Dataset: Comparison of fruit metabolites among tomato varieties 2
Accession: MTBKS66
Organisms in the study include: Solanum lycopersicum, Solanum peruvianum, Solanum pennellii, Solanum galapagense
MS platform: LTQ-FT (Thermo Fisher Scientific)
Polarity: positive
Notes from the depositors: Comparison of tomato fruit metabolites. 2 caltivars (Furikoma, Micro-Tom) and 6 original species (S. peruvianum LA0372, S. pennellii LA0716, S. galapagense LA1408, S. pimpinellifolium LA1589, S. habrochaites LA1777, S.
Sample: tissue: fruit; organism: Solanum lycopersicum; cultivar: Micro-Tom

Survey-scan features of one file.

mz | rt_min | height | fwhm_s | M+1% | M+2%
540.939 | 18.39 | 7.8e3 | 38 | - | -
142.098 | 18.42 | 6.4e4 | 26 | - | -
555.285 | 18.42 | 4.3e4 | 6 | - | -
635.259 | 18.46 | 2.0e4 | 14 | - | -
636.292 | 18.46 | 1.8e4 | 8 | - | -
619.213 | 18.49 | 4.3e4 | 13 | - | -
1229.551 | 18.49 | 2.0e4 | 8 | - | -
143.118 | 18.49 | 1.5e4 | 84 | - | -
378.047 | 18.53 | 8.0e3 | 17 | - | -
623.821 | 18.57 | 2.9e4 | 15 | - | -
355.103 | 18.60 | 5.6e4 | 9 | - | -
437.202 | 18.64 | 1.6e4 | 8 | - | -
540.948 | 18.67 | 4.2e4 | 34 | - | -
1118.725 | 18.67 | 2.0e4 | 23 | - | -
198.185 | 18.67 | 1.8e4 | 52 | - | -
239.212 | 18.67 | 1.8e4 | 50 | - | -
195.088 | 18.67 | 8.4e3 | 16 | - | -
235.183 | 18.70 | 2.8e4 | 10 | - | -
464.177 | 18.70 | 2.1e4 | 10 | - | -
224.186 | 18.70 | 1.4e4 | 49 | - | -
810.938 | 18.70 | 1.0e4 | 47 | - | -
379.040 | 18.74 | 3.9e4 | 10 | - | -
451.124 | 18.74 | 2.3e4 | 10 | - | -
597.171 | 18.74 | 1.4e4 | 14 | - | -
308.001 | 18.74 | 1.2e4 | 10 | - | -
610.213 | 18.74 | 8.2e3 | 26 | - | -
1080.526 | 18.77 | 5.8e4 | 8 | - | -
610.396 | 18.77 | 3.0e4 | 15 | - | -
613.795 | 18.77 | 2.0e4 | 8 | - | -
295.103 | 18.77 | 1.2e4 | 10 | - | -
818.916 | 18.80 | 1.2e4 | 21 | - | -
309.998 | 18.80 | 1.1e4 | 43 | - | -
195.088 | 18.80 | 9.4e3 | 12 | - | -
612.209 | 18.80 | 7.7e3 | 29 | - | -
540.613 | 18.83 | 4.2e4 | 43 | - | -
382.030 | 18.83 | 1.2e4 | 16 | - | -
1123.679 | 18.83 | 8.6e3 | 10 | - | -
609.271 | 18.86 | 6.4e4 | 32 | - | -
236.184 | 18.86 | 4.4e4 | 15 | - | -
810.900 | 18.86 | 2.5e4 | 28 | - | -
